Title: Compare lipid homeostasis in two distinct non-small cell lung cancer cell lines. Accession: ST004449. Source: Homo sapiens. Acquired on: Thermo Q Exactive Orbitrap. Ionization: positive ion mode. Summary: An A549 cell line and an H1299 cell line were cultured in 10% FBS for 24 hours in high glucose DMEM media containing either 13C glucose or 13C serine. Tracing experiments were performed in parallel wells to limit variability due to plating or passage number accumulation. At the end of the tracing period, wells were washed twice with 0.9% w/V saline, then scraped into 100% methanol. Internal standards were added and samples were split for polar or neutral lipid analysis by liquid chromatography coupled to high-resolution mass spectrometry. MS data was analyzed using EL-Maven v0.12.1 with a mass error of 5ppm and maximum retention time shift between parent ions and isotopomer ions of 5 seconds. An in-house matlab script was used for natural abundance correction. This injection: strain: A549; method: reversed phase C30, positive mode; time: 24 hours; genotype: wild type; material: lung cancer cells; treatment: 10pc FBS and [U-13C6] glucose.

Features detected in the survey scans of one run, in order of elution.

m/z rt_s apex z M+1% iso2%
729.5869 1068 2.1e6 - - -
751.5366 1069 1.4e7 1 51 17
757.5580 1069 3.6e6 - - -
812.5449 1069 3.1e6 1 50 20
762.5298 1069 2.6e6 1 40 -
748.5272 1070 3.1e7 1 49 17
778.5531 1070 2.0e6 - - -
755.5503 1070 1.7e6 1 54 -
233.0361 1071 1.5e6 1 13 -
680.4801 1071 6.3e7 1 45 11
1342.9276 1071 3.3e7 1 93 49
1370.9590 1071 2.6e7 1 101 52
251.0465 1071 4.6e6 1 15 -
723.6000 1071 2.8e6 1 51 -
439.2029 1071 2.6e6 1 26 -
708.5113 1072 6.0e8 1 49 12
663.4538 1072 5.9e8 1 46 11
327.0778 1072 4.6e7 1 19 3
694.4959 1072 3.9e7 1 48 11
722.5267 1072 3.0e7 1 48 -
706.4961 1072 2.0e7 1 64 -
1325.9009 1072 9.3e6 1 89 41
383.1403 1072 7.9e6 1 27 5
774.5421 1072 7.9e6 1 50 12
607.3916 1072 6.0e6 1 37 11
1356.9443 1072 3.0e6 1 92 41
755.5991 1072 2.6e6 - - -
746.5699 1073 2.1e7 1 44 17
736.5419 1073 1.9e7 1 45 12
720.5111 1073 1.7e7 1 55 -
773.5374 1073 5.6e6 - - -
685.4359 1073 3.2e6 - - -
777.5544 1073 2.7e6 - - -
734.5273 1073 2.2e6 1 53 -
754.5943 1073 2.2e6 - - -
749.5792 1074 1.3e7 1 45 20
757.6057 1074 3.2e6 1 71 90
756.6020 1074 2.8e6 - - -
761.6186 1074 1.8e6 1 60 58
753.5900 1074 1.5e6 - - -
857.4816 1075 4.2e6 1 45 15
775.5951 1077 9.6e6 1 47 24
766.5744 1077 9.4e6 1 47 -
772.5851 1077 9.2e6 1 52 21
744.6973 1078 5.2e6 - - -
702.6505 1079 6.2e6 1 52 15
730.6819 1080 7.5e7 1 53 13
746.6767 1080 4.9e7 1 53 -
766.5380 1080 7.0e6 1 48 -
792.5882 1080 3.9e6 1 49 -
728.6662 1080 3.1e6 1 32 -
760.6917 1080 2.6e6 1 58 -
771.5599 1080 1.9e6 - - -
796.5844 1080 1.6e6 1 62 -
770.5553 1080 1.4e6 - - -
406.2796 1081 2.4e6 1 24 -
748.6832 1082 6.5e6 - - -
745.7009 1082 2.8e6 - - -
692.5590 1082 2.0e6 1 48 19
732.6604 1082 1.9e6 - - -
774.7070 1082 1.7e6 1 62 15
733.5572 1084 6.6e6 - - -
821.6382 1084 1.7e6 1 64 93
724.5278 1085 8.0e7 1 46 16
727.5376 1085 3.2e7 1 40 17
735.5643 1085 7.6e6 1 51 89
716.5587 1085 4.8e6 1 43 -
739.5773 1085 4.4e6 1 44 -
731.5511 1085 3.3e6 - - -
674.5119 1085 2.4e6 1 42 11
813.6103 1086 6.1e6 1 51 52
750.5431 1087 2.3e7 1 50 17
810.6006 1087 6.0e6 - - -
742.5731 1087 2.5e6 - - -
713.6553 1087 3.6e7 1 53 13
758.7130 1087 3.1e7 1 53 13
753.5531 1087 1.3e7 1 34 17
768.5887 1087 8.6e6 1 43 19
794.6051 1087 7.6e6 1 51 19
771.5989 1087 5.1e6 - - -
797.6169 1087 3.2e6 - - -
695.6436 1087 2.1e6 1 56 -
779.6282 1087 1.7e6 1 50 94
772.7285 1087 1.5e6 1 63 -
693.6866 1090 1.3e7 1 46 12
839.6245 1090 2.8e6 1 55 65
684.2030 1090 2.7e6 1 59 41
1056.9643 1090 1.6e6 - - -
965.8645 1090 1.4e6 1 86 -
983.8749 1091 3.3e8 1 69 24
1028.9328 1091 1.2e8 1 74 26
1005.8566 1091 8.6e6 1 61 21
1014.9172 1091 6.4e6 1 64 27
1042.9487 1091 5.7e6 1 75 27
1027.9141 1091 1.9e6 - - -
1021.8304 1092 2.8e6 1 70 31
963.9066 1093 7.8e7 1 64 22
834.6006 1093 7.5e6 1 57 -
1008.9643 1093 4.2e6 1 59 32
837.6129 1093 4.1e6 1 47 -
